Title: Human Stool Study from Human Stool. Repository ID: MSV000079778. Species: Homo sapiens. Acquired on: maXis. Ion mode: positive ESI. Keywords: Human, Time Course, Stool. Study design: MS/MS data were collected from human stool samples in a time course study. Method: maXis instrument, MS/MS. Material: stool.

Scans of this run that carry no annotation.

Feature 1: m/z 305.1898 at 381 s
**over 25%** 180.104,182.121,136.075,122.101,249.193
**up to 25%** 138.093,107.084,131.088,148.076,137.098,164.073,121.098,91.059,119.089

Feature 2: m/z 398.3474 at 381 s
**over 25%** 398.347,168.104
**up to 25%** 108.083,272.133,150.096,107.051,293.189,396.336,274.147,180.110,352.169,214.122,147.125,155.072

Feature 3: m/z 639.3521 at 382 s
**over 25%** 180.106,347.167
**up to 25%** 181.108,348.170,470.275,168.068,305.192,345.186,471.277

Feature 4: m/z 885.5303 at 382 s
**over 25%** 885.530,468.257,593.345,343.172,760.441
**up to 25%** 180.104,594.347,761.449,344.175,469.263,155.072,883.506,581.348,759.441

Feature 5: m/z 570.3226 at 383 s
**over 25%** 430.341,490.361,431.341,273.225,412.328
**up to 25%** 510.295,383.303,413.332,491.366,180.105,472.350,133.088,155.072,570.317

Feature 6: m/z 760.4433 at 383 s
**over 25%** 343.171,468.259,760.445
**up to 25%** 344.174,180.104,133.089,177.115,102.070,124.083,469.263,472.269,168.102,146.100,166.090

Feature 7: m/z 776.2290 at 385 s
**over 25%** 133.088,124.082,180.105,146.096,155.073,177.114,168.105,102.069,155.101,134.092,144.081,166.093,486.271
**up to 25%** 293.192

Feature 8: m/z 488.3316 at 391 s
**over 25%** 428.310,271.202,488.330,430.324,410.300,429.314,161.130,381.274,273.216
**up to 25%** 255.207,272.206,412.314,161.094,383.290

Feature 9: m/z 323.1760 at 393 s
**over 25%** 323.175
**up to 25%** 180.095,196.126,136.109,161.095,144.077,169.099,193.131,108.078,220.120,162.089,136.083,277.262,183.111

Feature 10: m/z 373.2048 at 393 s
**over 25%** 166.082
**up to 25%** 248.122,167.086,188.101,180.097,249.122,145.081,120.078,119.078,168.096,174.093,171.110,241.147,246.104

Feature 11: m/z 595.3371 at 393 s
**over 25%** 180.097,470.255,595.334,345.173,305.179,430.259,133.083
**up to 25%** 124.078,471.253,102.066,166.083,344.165,181.101,177.108

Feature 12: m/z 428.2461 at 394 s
**over 25%** 136.109,259.176,303.164,273.214
**up to 25%** 412.307,255.204,161.128,137.114,180.099,413.317,150.053,304.172,159.112,140.103

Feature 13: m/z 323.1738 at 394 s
**over 25%** 323.173,196.126,136.107,167.088,170.101,166.077,277.155,179.142,197.134,178.117
**up to 25%** 135.079,180.094,108.079,181.095

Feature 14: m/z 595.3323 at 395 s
**over 25%** 180.096,470.253,595.334,345.169,305.177,430.257
**up to 25%** 471.251,168.097,287.166,166.079,177.106,344.160,181.099,346.174

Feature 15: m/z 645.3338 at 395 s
**over 25%** 180.096
**up to 25%** 181.101,342.207,166.082,305.173,527.311,177.108,323.174,148.071,133.082,435.207,124.076,168.097,400.202

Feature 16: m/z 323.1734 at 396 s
**over 25%** 323.173
**up to 25%** 180.097,196.124,136.108,321.254,168.094,122.092,136.068,303.150,265.140,157.117,211.153,261.182,277.146

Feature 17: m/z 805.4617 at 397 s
**over 25%** 180.096,513.292,305.176,209.122,148.108,514.295,388.212
**up to 25%** 501.294,181.099,306.181,165.132,293.175,502.298,192.097

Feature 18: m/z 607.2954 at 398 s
**over 25%** 301.145,180.096
**up to 25%** 302.147,305.140,168.095,303.150,287.133,166.084,126.089,293.176,275.164,245.125,484.240,486.233

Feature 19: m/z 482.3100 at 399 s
**over 25%** 184.068,104.104
**up to 25%** 124.995,180.096,185.070,129.065,184.099,131.083,358.197,480.303,156.083,159.109,201.118,269.174

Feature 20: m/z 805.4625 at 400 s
**over 25%** 180.097,513.292,305.175,148.109,388.209,155.064
**up to 25%** 501.301,617.311,181.097,209.122,514.297,293.169,168.098,133.083

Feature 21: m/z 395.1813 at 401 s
**over 25%** 155.066,180.091,393.210,272.119,227.134,193.114,219.098,121.099,219.145,168.100,108.090,133.095,195.011,235.167

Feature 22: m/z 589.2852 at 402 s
**over 25%** 180.096,133.083,466.217,177.108,126.086,124.080
**up to 25%** 587.281,159.118,166.081,299.137,115.076,102.065,299.132,464.212

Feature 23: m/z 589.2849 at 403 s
**over 25%** 180.097,466.231,124.074,464.114,299.130,102.064,299.165,297.151,133.083,527.279,305.176,462.179,181.097,156.069

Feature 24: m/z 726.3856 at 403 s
**over 25%** 309.136,180.097
**up to 25%** 310.138,434.214,181.100,422.216,126.090,724.420,168.094,305.177,155.065,206.071,297.132,317.177

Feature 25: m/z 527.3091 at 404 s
**over 25%** 342.206,384.218,343.209,402.229,467.289,527.309
**up to 25%** 168.094,385.221,403.217,180.094,102.064,443.262,229.196,109.098

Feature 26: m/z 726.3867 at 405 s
**over 25%** 309.136,180.097
**up to 25%** 310.136,293.179,181.097,155.067,434.218,432.237,166.082,577.241,405.152,375.094,435.226,311.109

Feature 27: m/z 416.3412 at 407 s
**over 25%** 416.339,230.113,242.114,288.119,273.212,184.111,161.126
**up to 25%** 398.330,147.113,159.110,243.116,255.203,138.123,216.098

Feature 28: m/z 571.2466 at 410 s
**over 25%** 180.095,155.064,273.213,273.176
**up to 25%** 390.140,141.047,318.162,329.077,168.101,147.114,413.228,152.103,156.066,123.033

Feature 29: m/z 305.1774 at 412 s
**over 25%** 149.092,180.096
**up to 25%** 150.095,110.055,139.085,259.234,120.079,161.125,183.077,128.052,122.104,110.090,163.066,182.098

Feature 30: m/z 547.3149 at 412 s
**over 25%** 422.233,255.142,423.236,547.315
**up to 25%** 256.145,424.241,362.215,421.226,257.156,300.171

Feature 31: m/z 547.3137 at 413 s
**over 25%** 422.233,255.142,423.235
**up to 25%** 547.312,256.145,424.238,362.212,271.136,243.142

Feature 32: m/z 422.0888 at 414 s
**over 25%** 286.019,288.016,258.025
**up to 25%** 287.022,318.044,295.135,260.022,320.040,259.027,376.047,422.092,289.019,346.074,319.047

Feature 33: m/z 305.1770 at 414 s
**over 25%** 180.096,138.085,149.091,120.079
**up to 25%** 261.067,166.078,162.080,150.100,124.073,121.098,182.104,181.098,174.165,241.132

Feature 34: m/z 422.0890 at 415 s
**over 25%** 286.019,288.017
**up to 25%** 258.025,287.021,318.044,295.136,260.023,385.298,320.042,259.027,166.081,180.103,230.035,422.087

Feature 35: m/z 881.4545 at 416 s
**over 25%** 464.206,589.285,590.297,465.209
**up to 25%** 180.096,881.450,305.178,593.315,755.364,468.227,173.079,155.065,194.108,591.299

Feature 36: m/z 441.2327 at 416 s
**over 25%** 263.073,309.076,281.080,291.068,168.092,297.112,145.098,180.096,131.081,333.166,317.150,203.174,166.077,264.077

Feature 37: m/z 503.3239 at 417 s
**over 25%** 255.178
**up to 25%** 256.181,503.325,180.098,294.071,501.315,161.135,126.089,379.250,133.095,430.121,173.131,131.084,147.116

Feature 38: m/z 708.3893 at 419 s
**over 25%** 708.391,146.056,705.386,310.164
**up to 25%** 466.193,168.097,311.172,180.098,706.389,456.223,147.062,467.208,198.180,129.097

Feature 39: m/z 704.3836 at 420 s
**over 25%** 704.382,310.167,146.055,455.216,336.147,395.222,129.099,274.148,222.179,290.140
**up to 25%** 250.174,456.218,180.095,311.173

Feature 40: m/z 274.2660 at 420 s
**over 25%** 274.267
**up to 25%** 256.255,257.259,106.082,230.238,102.088,203.136,212.231,105.066,221.119,107.091,133.099,231.252,147.076

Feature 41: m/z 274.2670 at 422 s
**over 25%** 274.266,256.256
**up to 25%** 106.083,102.089,243.131,230.245,257.262,160.074,157.092,107.084,150.997,126.056,102.071,92.059

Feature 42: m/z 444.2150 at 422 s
**over 25%** 315.156,444.215,202.079,130.062,168.099,411.280,148.070,319.131,143.080,316.161,145.096,429.291,190.081,251.178

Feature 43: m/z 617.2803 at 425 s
**over 25%** 148.071,166.081,301.146
**up to 25%** 273.154,283.137,149.076,291.160,180.097,299.134,464.202,302.147,284.136,164.067,345.130

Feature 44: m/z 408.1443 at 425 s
**over 25%** 263.075,281.086
**up to 25%** 264.074,206.076,309.075,123.041,161.129,408.140,145.094,207.089,292.075,127.069,131.082,291.064

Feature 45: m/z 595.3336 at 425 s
**over 25%** 180.096,303.162,470.253
**up to 25%** 595.336,345.171,181.102,471.260,346.174,304.170,305.181,285.144,273.156,167.083,126.089

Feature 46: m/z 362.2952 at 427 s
**over 25%** 270.235,362.295
**up to 25%** 271.234,91.051,301.168,191.104,231.094,265.155,347.177,204.952,171.114,234.086,214.986,109.102

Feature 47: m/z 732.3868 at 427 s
**over 25%** 732.383,180.097,466.195
**up to 25%** 155.068,222.180,168.098,166.080,439.203,299.127,120.081,449.167,112.083,301.143,316.107

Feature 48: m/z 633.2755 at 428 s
**over 25%** 446.195,285.152,464.204,180.095,299.130,311.131,255.143,465.208,447.198
**up to 25%** 281.124,164.063,168.096,420.211,166.082

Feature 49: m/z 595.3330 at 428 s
**over 25%** 180.096
**up to 25%** 470.253,595.332,181.099,345.171,303.161,305.176,168.099,126.088,302.154,471.255,301.146,166.081,470.313

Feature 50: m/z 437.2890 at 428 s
**over 25%** 276.187,267.199,339.218,204.171,275.201
**up to 25%** 147.114,258.178,277.189,144.077,437.287,175.139,117.065,205.173,130.083

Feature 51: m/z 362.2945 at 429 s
**over 25%** 362.297,270.234,271.239
**up to 25%** 150.087,185.118,91.052,347.174,360.280,133.059,231.132,294.203,252.103,240.115,132.080

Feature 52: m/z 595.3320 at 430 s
**over 25%** 180.096
**up to 25%** 345.170,595.331,470.253,181.100,303.160,471.258,304.166,299.166,344.172,168.099,182.074,305.174,166.082

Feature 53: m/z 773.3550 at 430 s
**over 25%** 358.117,314.129,483.201,356.102,773.349,648.272,155.066,359.123,439.209,649.274,180.096
**up to 25%** 481.183,523.187,484.203

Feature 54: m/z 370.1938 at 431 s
**over 25%** 132.007,310.177,324.188,264.174,370.194,119.081,133.095,145.099
**up to 25%** 133.011,161.128,221.132,311.171,105.067,189.160

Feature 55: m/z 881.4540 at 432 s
**over 25%** 464.205,589.287,465.208,881.453
**up to 25%** 590.284,466.217,180.096,155.064,756.373,467.223,468.235,591.285,424.248,213.101

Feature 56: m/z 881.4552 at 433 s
**over 25%** 464.203,589.286,465.206,590.292
**up to 25%** 881.457,180.095,173.075,879.438,155.064,587.273,194.113,276.101,756.381,593.313

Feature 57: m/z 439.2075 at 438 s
**over 25%** 287.167,315.163,269.157,136.110,152.065,288.169
**up to 25%** 316.163,227.150,194.075,149.094,168.092,137.113,173.127,147.108

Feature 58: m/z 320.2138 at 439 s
**over 25%** 320.216,123.042
**up to 25%** 210.177,163.075,137.058,157.093,147.113,124.045,225.159,318.244,145.095,212.128,196.131,147.078

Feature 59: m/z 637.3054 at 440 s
**over 25%** 345.136,346.139,180.098
**up to 25%** 315.160,347.142,181.099,168.096,202.080,342.189,269.115,299.136,341.166

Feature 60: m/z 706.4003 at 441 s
**over 25%** 706.400,310.168,455.217,146.056,336.146,224.195,129.100,397.239
**up to 25%** 290.142,410.195,245.121,456.222,274.149,311.169

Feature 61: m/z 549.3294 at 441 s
**over 25%** 180.097,257.156
**up to 25%** 181.100,134.093,547.344,300.174,258.158,299.163,126.088,425.256,305.182,424.247,168.093,193.118

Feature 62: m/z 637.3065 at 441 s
**over 25%** 345.136,180.097,346.135
**up to 25%** 315.164,181.100,134.096,126.087,289.154,635.363,168.098,410.188,343.193,141.047,347.135

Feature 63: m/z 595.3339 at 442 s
**over 25%** 180.097,303.162
**up to 25%** 181.100,470.253,304.164,305.176,345.174,124.073,166.081,301.147,471.253

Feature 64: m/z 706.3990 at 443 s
**over 25%** 706.400,310.166,455.214,146.054,274.148,180.098,252.189,336.147,129.099
**up to 25%** 311.177,456.223,224.194,130.079,147.057

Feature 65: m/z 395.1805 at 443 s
**over 25%** 393.250,155.065,145.098,95.047,272.123,333.234
**up to 25%** 161.126,180.093,173.135,157.099,168.095,393.188,301.213,141.051

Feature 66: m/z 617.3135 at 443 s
**over 25%** 313.142,202.077,325.145,315.158,617.317,180.098,327.160
**up to 25%** 314.148,329.084,326.148,203.082,168.099,155.065,492.236

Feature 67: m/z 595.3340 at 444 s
**over 25%** 180.097,303.162
**up to 25%** 181.101,470.252,304.164,345.172,305.177,124.072,301.146

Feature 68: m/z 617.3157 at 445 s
**over 25%** 313.143,202.078,315.159,325.144,617.313
**up to 25%** 314.147,327.159,180.097,316.164,148.069,326.148,203.078,492.233,155.065

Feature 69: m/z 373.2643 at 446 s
**over 25%** 355.253,133.100,357.271,213.162,159.114,147.114,107.082,135.112
**up to 25%** 354.236,199.140,227.177,185.125,119.083,131.083

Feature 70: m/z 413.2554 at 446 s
**over 25%** 413.255
**up to 25%** 145.095,159.112,157.095,180.097,95.084,175.143,227.138,288.113,169.099,394.198,225.156,107.085,355.248

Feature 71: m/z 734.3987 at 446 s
**over 25%** 734.406,180.097
**up to 25%** 442.224,317.138,466.195,146.057,438.201,443.225,252.187,732.388,181.100,224.192,305.178,421.170

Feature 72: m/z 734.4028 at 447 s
**over 25%** 734.403
**up to 25%** 466.196,146.055,180.098,224.192,467.195,442.222,317.137,321.146,449.170,285.129,438.203,305.100,732.389

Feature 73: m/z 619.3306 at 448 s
**over 25%** 315.159,202.078,327.158
**up to 25%** 316.163,619.331,148.069,203.080,180.096,328.163,313.143,325.144,283.170

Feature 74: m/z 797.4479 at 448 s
**over 25%** 423.353,441.360,141.015,203.175,180.096,177.033,163.055,221.184,159.025,442.361,207.169,217.188,155.065
**up to 25%** 219.163

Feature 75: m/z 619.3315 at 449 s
**over 25%** 315.159,202.078,327.159
**up to 25%** 316.162,619.331,148.069,180.097,203.081,328.162,317.163,349.133,181.100,283.170,313.145

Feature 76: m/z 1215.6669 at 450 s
**over 25%** 619.331,315.160,620.334
**up to 25%** 327.159,621.335,202.078,316.163,328.163,617.315,155.067

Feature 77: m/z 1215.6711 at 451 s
**over 25%** 619.332,315.160,620.333
**up to 25%** 327.159,621.333,155.066,316.162,202.078,617.313,328.162,619.422,618.313,180.096

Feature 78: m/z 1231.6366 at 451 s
**over 25%** 635.295,1231.641,155.066,510.215,636.298
**up to 25%** 511.217,367.145,173.075,456.204,249.124,156.067,349.133,180.096,205.101

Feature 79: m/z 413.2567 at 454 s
**over 25%** 413.254
**up to 25%** 109.097,357.272,159.111,135.114,221.145,105.067,161.130,147.111,294.231,411.245,168.096,143.084,243.113

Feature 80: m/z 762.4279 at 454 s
**over 25%** 470.253,180.096,345.171,471.258
**up to 25%** 155.067,305.177,166.082,181.100,346.170,173.074,303.160,472.263,345.213,126.051

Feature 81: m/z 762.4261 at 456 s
**over 25%** 470.257,180.097,155.067,181.099,345.172,305.179,293.175
**up to 25%** 346.166,357.277,471.257,445.197,178.080,471.179,191.085

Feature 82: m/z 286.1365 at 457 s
**over 25%** 201.050,135.041,143.045,171.039,115.051
**up to 25%** 202.054,286.137,173.056,159.040,116.055,151.096,136.042,172.044,203.053

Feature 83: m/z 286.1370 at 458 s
**over 25%** 201.050,135.041,143.046,115.051,171.040
**up to 25%** 202.052,286.136,173.054,159.040,144.049,136.044,151.096,172.043,116.054

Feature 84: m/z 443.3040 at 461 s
**over 25%** 151.073,149.091,191.099,168.107,180.098,255.202,119.083,133.099,176.144,130.048,109.095,201.160,135.073,215.171

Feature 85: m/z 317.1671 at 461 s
**over 25%** 179.065,133.062
**up to 25%** 134.068,162.063,317.168,105.067,151.071,219.099,161.055,163.069,180.070,135.076,184.070,127.040

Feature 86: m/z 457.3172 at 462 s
**over 25%** 457.318,149.093,149.126,105.067,165.086,135.116,415.271,169.097
**up to 25%** 121.096,175.144,97.063,159.118,187.143,263.176

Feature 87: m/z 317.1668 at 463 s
**over 25%** 179.067,162.061,133.062,317.169
**up to 25%** 134.068,219.099,180.070,161.055,315.078,109.096,151.073,105.068,299.153,111.079

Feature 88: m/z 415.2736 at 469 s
**over 25%** 357.269,147.113,149.131,135.114,161.129,121.100,175.143,159.116,145.097,397.293,255.201,215.175,275.196,107.082

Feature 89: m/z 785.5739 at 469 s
**over 25%** 357.271
**up to 25%** 358.269,180.096,339.255,155.067,376.287,373.266,340.262,126.051,181.103,161.126,147.120,261.180,120.080

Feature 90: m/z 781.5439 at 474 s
**over 25%** 373.265,355.255,309.250,391.276,356.260
**up to 25%** 374.267,337.246,310.254,392.278,393.246,259.164,338.250,180.097,319.237

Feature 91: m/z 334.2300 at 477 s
**over 25%** 334.229,123.041
**up to 25%** 224.195,112.076,86.096,316.216,137.056,145.062,149.057,169.061,151.095,213.126,219.129,182.185
